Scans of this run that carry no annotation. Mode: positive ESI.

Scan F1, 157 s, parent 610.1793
strong (>30%): 355.0691
medium (5-30%): 418.9936 415.0350 400.9836 299.0605 285.0090 281.0507 239.0943 221.0838 149.0446
weak (<5%): 344.9782

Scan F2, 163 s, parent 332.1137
strong (>30%): 290.2473
medium (5-30%): 248.2000
weak (<5%): 287.0849 206.2456 175.1276

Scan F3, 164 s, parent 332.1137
strong (>30%): 189.0431
medium (5-30%): 315.1521 314.1954 290.2927 287.1415 269.1972
weak (<5%): 300.8639 285.0198 274.0497 254.1151

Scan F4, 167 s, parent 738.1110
strong (>30%): 721.4222 720.4091 640.1393 602.1133 595.0760 471.2174 290.0572
medium (5-30%): 730.0308 726.4305 722.3218 719.4156 707.9608 703.4597 693.4810 692.5319 682.0751 676.9584 675.8600 656.4573 618.6621 603.0682 452.0336

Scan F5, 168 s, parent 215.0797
strong (>30%): 197.1643 159.0676
medium (5-30%): 208.1320 198.1713 194.9380 183.1447 173.1163 155.1752 147.1090 141.0482 131.0840 129.0031
weak (<5%): 165.0735 101.9004 96.9550

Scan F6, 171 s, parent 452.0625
strong (>30%): 434.0547 407.2761 396.2018 395.1441 388.1801
medium (5-30%): 435.2902 420.1593 419.3774 408.3013 389.3398 387.2230 373.9822 371.2352 311.2361 245.9902 201.0117
weak (<5%): 391.2819 362.9369 244.9745 231.0416 202.9111 172.0750

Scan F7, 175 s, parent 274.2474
strong (>30%): 196.1110 142.0695 139.0572
medium (5-30%): 229.1087 219.0560 201.0456 184.1314
weak (<5%): 263.1555 193.9204 181.1902 174.9712 164.0738 157.0688 132.9372 97.9464

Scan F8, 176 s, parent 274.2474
strong (>30%): 257.1282 256.1689 242.1761
medium (5-30%): 261.9778 253.2795 243.2575 229.9239 224.2490 222.8231 211.2310 208.9802 192.8397 182.2356 168.0554 154.8433 147.0098 113.0368 105.0517 98.8757 66.9109 51.9209

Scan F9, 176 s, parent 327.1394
strong (>30%): 98.9840
medium (5-30%): 233.0356 174.9916 171.1482 154.1223 137.0451 133.0855
weak (<5%): 309.2161 251.0456 229.1001 157.1332 153.0692

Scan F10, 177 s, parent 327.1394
strong (>30%): 309.1415 251.0655
medium (5-30%): 318.3092 310.1921 291.2723 283.1882 282.0381 271.1157 269.0839 253.1733 251.9734 221.1007 177.0800 174.9724 171.1936 133.0894
weak (<5%): 294.9842 268.1895 267.1705 186.0897 105.0729 89.1181

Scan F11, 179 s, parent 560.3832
strong (>30%): 543.3171
medium (5-30%): 551.9532 542.2902 525.2955 515.3051 514.2141 504.2901 497.3445 487.3388 407.4291 292.0019 291.0656
weak (<5%): 541.3227 524.3384 507.3998 479.4139 435.3454 417.3070 400.3916 355.3955

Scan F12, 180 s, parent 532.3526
strong (>30%): 431.2334 375.1708
medium (5-30%): 487.2959
weak (<5%): 532.3535 319.1091

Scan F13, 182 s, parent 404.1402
strong (>30%): 386.1402
medium (5-30%): 387.1671 372.3193 369.1613 368.0990 360.9449 360.1221 359.3034 351.1791 345.1812 344.2086 341.1017 330.1687 324.1849 313.9108 304.0402 285.1577 254.1666 230.0166 215.1858 213.8150 125.1247

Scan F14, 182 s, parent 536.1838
strong (>30%): 415.0353 299.0610 281.0504 149.0446
medium (5-30%): 359.0274 344.9759 341.0162 239.0938 223.0632 221.0835 167.0548
weak (<5%): 326.9632

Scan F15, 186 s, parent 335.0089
strong (>30%): 318.0898 317.0174 303.1690
medium (5-30%): 291.3366 281.1960 279.1818 274.0085 263.2245 260.9395 256.0622 243.2952 237.1502 223.0753 221.2751 200.1300 199.1554 197.1689 137.0674
weak (<5%): 321.0101 239.2973 135.9401 122.1154

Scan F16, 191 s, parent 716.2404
strong (>30%): 699.5385 698.5753 268.0196
medium (5-30%): 707.9790 697.4330 680.4866 672.6301 671.6019 669.4907 663.8763 648.2700 627.4821 622.4070 612.0353 531.3608 517.3891 507.4833 448.2754 376.2060 315.3494 271.1345 236.0324

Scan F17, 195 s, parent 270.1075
strong (>30%): 270.1085 137.0649 136.0615
medium (5-30%): 138.0679 138.0637

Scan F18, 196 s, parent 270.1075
strong (>30%): 138.0045 136.9890 135.9908
weak (<5%): 253.2867 252.2190

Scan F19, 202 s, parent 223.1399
strong (>30%): 179.1094 177.0608
medium (5-30%): 207.0398 206.1850 195.0741 181.0878 172.0034 164.9778 163.0412 157.1749 153.1005 145.8965 143.9888
weak (<5%): 191.0147 187.1752 149.1020 139.1049

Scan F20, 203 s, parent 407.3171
strong (>30%): 389.1884 319.1468 221.1101 207.1676
medium (5-30%): 352.9863 320.1532 284.8759 268.0152 202.9894 176.0395 169.0431 128.9536 104.9909 101.9172

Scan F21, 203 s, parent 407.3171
strong (>30%): 389.2415 375.2421 371.2597 324.8835 242.9652
medium (5-30%): 377.0593 347.0886 341.0107 319.3732 309.0067 302.3344 289.2352 287.0693 284.9499 275.9713 272.9440 270.1596 258.7432 241.0982 207.1639 177.0330 136.0382

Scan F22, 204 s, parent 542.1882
strong (>30%): 460.0886
medium (5-30%): 482.1741 441.3631 407.1068 393.9648 378.2592 342.3088 274.1485 202.1948
weak (<5%): 525.4343 524.3660 483.3028 477.4879 476.2533 459.1254 442.3688 423.2869 341.2766 284.2554 275.1172

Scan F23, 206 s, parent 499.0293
strong (>30%): 268.9976 186.9948 104.9921
medium (5-30%): 253.0235 171.0212

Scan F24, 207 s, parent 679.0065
strong (>30%): 634.9141 514.9908
medium (5-30%): 621.0037 597.0504 530.9829
weak (<5%): 647.9487

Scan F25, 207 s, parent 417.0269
strong (>30%): 268.9723
medium (5-30%): 335.0095 253.0058
weak (<5%): 399.3263 371.2003 329.2419 284.9506 221.0891

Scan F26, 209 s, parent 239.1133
strong (>30%): 221.1552 177.0296 133.0270
medium (5-30%): 203.1874 195.1591 151.1528 89.0905

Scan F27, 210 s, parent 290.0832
strong (>30%): 273.1259 272.1625
medium (5-30%): 258.1320 255.1739 248.2426 245.1452 244.2367 242.1351 227.1317 214.1678 184.9172 172.9675 170.1578 159.1224 142.9954
weak (<5%): 268.9655 248.9641 236.9551 156.0286

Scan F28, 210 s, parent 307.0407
strong (>30%): 307.0428 175.0010 160.9010
medium (5-30%): 174.0382 164.9204 144.9271 136.0616
weak (<5%): 298.2349 176.8757 117.0914

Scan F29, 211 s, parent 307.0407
strong (>30%): 289.2747 174.9778
medium (5-30%): 259.3051 247.1380 230.1743 176.0052
weak (<5%): 290.1352 275.3348 232.1141 221.1783 218.1781 203.0481 174.1038

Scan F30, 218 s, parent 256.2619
strong (>30%): 256.2600 239.1468 238.2472
medium (5-30%): 237.1195 224.0542 220.9591 220.0984 210.2201 203.0797 196.1723 184.9214 168.1467
weak (<5%): 228.2596 225.0304 204.1120 195.2022 189.9581 154.1981 144.1555 136.1032 122.0739 112.9477

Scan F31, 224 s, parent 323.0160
strong (>30%): 305.1229 210.9202
medium (5-30%): 301.7236 294.0457 278.1158 264.3297 262.8767 261.2143 248.9217 241.2148 213.1317 208.9664 207.1416 190.9818 137.1830
weak (<5%): 246.8188 240.1753 237.0132 214.2182 181.1914 165.0302 153.9950

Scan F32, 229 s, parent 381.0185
strong (>30%): 363.1789
medium (5-30%): 364.0824 349.2127 347.3743 346.2054 345.2331 323.2951 321.2288 306.2551 305.1094 296.1248 258.9831 249.2137 245.0110
weak (<5%): 348.3948 325.0287 297.2844 291.0957 247.1023 224.9728 222.1988 188.9879

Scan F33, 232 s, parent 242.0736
strong (>30%): 224.0289
medium (5-30%): 225.0120 223.0710 206.9903 197.0541
weak (<5%): 178.9851

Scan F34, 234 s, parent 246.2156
strong (>30%): 229.1526 228.1742 201.0779 187.1344 102.1089
medium (5-30%): 214.1281 208.2005 186.1046 174.1775 160.9280 156.1238 146.0899 142.0591 127.0342 113.1256 85.0964
weak (<5%): 210.0994 202.1201 175.0951 148.9513 116.0202 87.9905

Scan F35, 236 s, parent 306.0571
strong (>30%): 174.0382
medium (5-30%): 289.1786 288.0693
weak (<5%): 262.1370

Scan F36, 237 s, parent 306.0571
strong (>30%): 289.1375 288.1808 174.0681
medium (5-30%): 262.2359 261.2054 246.1141 243.0127 214.0926 210.2428
weak (<5%): 274.1343 264.2488 256.2834 245.1304 244.2908 234.0948 211.1046 200.2073 193.2376 175.1238

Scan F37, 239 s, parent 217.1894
strong (>30%): 200.1173 172.2064
medium (5-30%): 204.1740 199.1487 189.1212 183.1291 182.1995 180.7877 175.2120 160.1240 157.1113 155.1199 130.0623 129.0018 125.0206 107.0116 97.0783
weak (<5%): 213.0329 107.9017

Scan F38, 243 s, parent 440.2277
strong (>30%): 422.1847 201.1966
medium (5-30%): 423.3376 408.2805 404.1669 396.2539 395.3434 390.1921 382.3405 378.3009 377.2542 366.3512 359.0493 358.2184 344.1553 325.0787 320.2456 289.3378 252.1606 241.9995 240.1367 184.1437

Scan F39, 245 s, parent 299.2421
strong (>30%): 281.1896 253.1949 239.1791 215.1430
medium (5-30%): 282.2066 271.2056 248.3059 235.1452 169.1009 168.1437

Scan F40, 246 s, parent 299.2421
strong (>30%): 241.2076
medium (5-30%): 299.2398 282.2303 281.2589 267.1709
weak (<5%): 263.3018 214.1001

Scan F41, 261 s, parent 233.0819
strong (>30%): 215.0816 189.2234 187.1223
medium (5-30%): 216.0920 205.1973 197.0096 181.0122 174.1062 160.9451 159.1640 158.1425 153.0982 151.1433 136.0628 135.1423 133.1533 117.0561 111.1004
weak (<5%): 220.9883 201.1895 185.0863 98.9261

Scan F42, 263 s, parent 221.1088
strong (>30%): 204.1544 203.0439 193.1737 175.1745 161.1504
medium (5-30%): 219.0689 190.1094 188.9469 185.1380 177.1761 171.1918 165.2035 140.9514 133.1478 109.1439 99.0502 90.0974 83.0956 72.0312
weak (<5%): 147.1497 119.8549

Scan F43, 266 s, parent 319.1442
strong (>30%): 319.1484 301.1608
medium (5-30%): 302.2245 291.2471 284.3505 221.0762 208.9489 205.2147
weak (<5%): 283.3348 274.1582 263.3053 258.9723 251.2842 247.0446 224.2115 219.2235 183.1504 175.0964

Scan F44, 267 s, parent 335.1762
strong (>30%): 317.1746
medium (5-30%): 318.2352 299.1423 221.1017
weak (<5%): 303.0401 290.2374 275.0980

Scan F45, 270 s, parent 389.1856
strong (>30%): 371.1444 344.1747 221.0293
medium (5-30%): 372.1713 354.2706 353.2642 331.3018 328.1173 326.2511 308.3422 222.2687
weak (<5%): 348.2719 298.9500 211.1929 210.1529 198.2113 183.0680 175.1266 170.1609 139.0688

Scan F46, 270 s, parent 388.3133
strong (>30%): 330.3241
medium (5-30%): 371.1171 370.1306 352.4128 343.0807 325.1932 312.2137 221.1389
weak (<5%): 329.7072 294.1975

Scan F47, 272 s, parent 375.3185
strong (>30%): 234.0869 233.0834
medium (5-30%): 358.1758 357.2014 307.1716 216.0959 205.0607 204.0569 172.1519 172.1322 171.1489 165.0729 155.1057 128.9529
weak (<5%): 319.1467 270.2419 257.1290 256.1302 235.0807 217.1001 139.1117

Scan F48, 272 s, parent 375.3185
strong (>30%): 312.3303 294.2097 172.0851
medium (5-30%): 357.2091 330.0343 307.1978 234.0992 212.0966
weak (<5%): 358.1835 339.2898 325.3531 257.0927 255.8528 233.1393 216.1235

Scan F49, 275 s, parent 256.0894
strong (>30%): 238.0719 225.0710
medium (5-30%): 239.0716 237.2095 220.0485 211.0876 207.0519 196.9958
weak (<5%): 224.0701 206.1774 184.1717

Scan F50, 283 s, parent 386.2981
strong (>30%): 138.1272
medium (5-30%): 368.0580 350.2287
weak (<5%): 348.2111 139.1305 96.0810

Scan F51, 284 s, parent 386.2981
strong (>30%): 369.1978 368.2631 350.2867 341.0936 328.2564
medium (5-30%): 354.6863 348.2016 341.9411 333.3529 327.2785 323.3344 312.0192 300.9388 295.0653 269.1036 262.2208 260.2083 220.9983 177.2080 170.0769 166.0860 138.1117

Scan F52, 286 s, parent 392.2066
strong (>30%): 375.2021
medium (5-30%): 234.0870 233.0836
weak (<5%): 205.0601 204.0568 172.1522 171.1488

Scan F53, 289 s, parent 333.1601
strong (>30%): 333.1600
medium (5-30%): 315.1853 290.2683 288.1491 221.0498
weak (<5%): 316.1191 302.0168 301.1724 297.1557 291.2431 287.1969 277.3131 275.2695 273.2686 270.1476 258.2774 255.0341 247.9427 211.1773 204.0318 193.1459 137.0959

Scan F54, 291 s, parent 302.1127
strong (>30%): 284.1631 263.7645 231.0644 159.0811 146.9762 136.8690 126.1165 124.8836 106.8456 98.0493

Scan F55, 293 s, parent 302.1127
strong (>30%): 285.1758 284.2239 257.1822 256.2236 230.1651
medium (5-30%): 274.2407 270.1997 266.9861 257.9464 249.1319 245.0879 241.1587 239.1609 231.0744 229.2514 221.1551 215.7462 215.1373 185.1765 174.0232
weak (<5%): 188.8296 117.0570

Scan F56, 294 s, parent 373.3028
strong (>30%): 233.0834
medium (5-30%): 373.3001 357.1747 292.2250 290.0934 204.0571 202.0412 187.0959 171.1488
weak (<5%): 356.2161 193.1214 154.1213 151.0745 128.9527 111.0441

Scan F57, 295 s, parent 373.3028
strong (>30%): 328.1703
medium (5-30%): 356.1984 355.2447 341.2063 310.1777 292.2229 290.1497 233.0618 228.1164 210.1317
weak (<5%): 357.1816 337.1696

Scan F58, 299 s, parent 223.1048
strong (>30%): 205.0437 177.0776
medium (5-30%): 206.9903 205.9378 162.8571 148.8437
weak (<5%): 150.0849 87.8691 68.8968

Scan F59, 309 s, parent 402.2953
strong (>30%): 357.1423 339.1513
medium (5-30%): 385.1030 384.2673 366.1712 321.1810 304.1176 303.3002
weak (<5%): 383.4689 344.1366 308.2906 292.1738 274.1312 253.1565 185.0744

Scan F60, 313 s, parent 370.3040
strong (>30%): 328.0814 128.9528
medium (5-30%): 343.9950 311.1828 277.8941 244.0521 242.9998 242.0957 224.0839 209.1528 195.0359 107.9659

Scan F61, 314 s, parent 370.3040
strong (>30%): 353.1906 352.1069 325.1217 307.1714
medium (5-30%): 361.3208 338.1809 334.2220 329.1547 328.0205 325.9818 324.2198 312.1698 310.3388 294.2834 289.1469 284.8732 271.3398 242.0551 241.1579 240.0241 224.2169 209.1157

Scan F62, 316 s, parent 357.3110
strong (>30%): 339.2238 294.2451 276.2963 245.1984
medium (5-30%): 340.2682 325.1936 312.2657 227.1980 133.0063 114.9434 113.1031
weak (<5%): 322.3047 321.2472 312.9182 310.1316 292.3231 243.0273 227.9527 188.0766

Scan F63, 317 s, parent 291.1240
strong (>30%): 274.1548 273.2065
medium (5-30%): 263.1945 256.2214 255.2309 249.1423 246.1982 245.2318 233.1147 165.0321 159.0899
weak (<5%): 259.1443 228.2468 221.2554 218.8156 206.0614 179.1363 170.1931

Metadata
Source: Mus musculus
Instrument: LTQ Orbitrap Velos
Preparation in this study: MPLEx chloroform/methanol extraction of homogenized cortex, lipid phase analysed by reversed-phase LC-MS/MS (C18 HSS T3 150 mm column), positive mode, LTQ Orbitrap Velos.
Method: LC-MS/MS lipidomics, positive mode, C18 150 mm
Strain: C57BL/6J
Material: brain cortex
Treatment: wild-type West Nile virus
Extract: MPLEx chloroform/methanol, lipid phase
Time: 1 days
Data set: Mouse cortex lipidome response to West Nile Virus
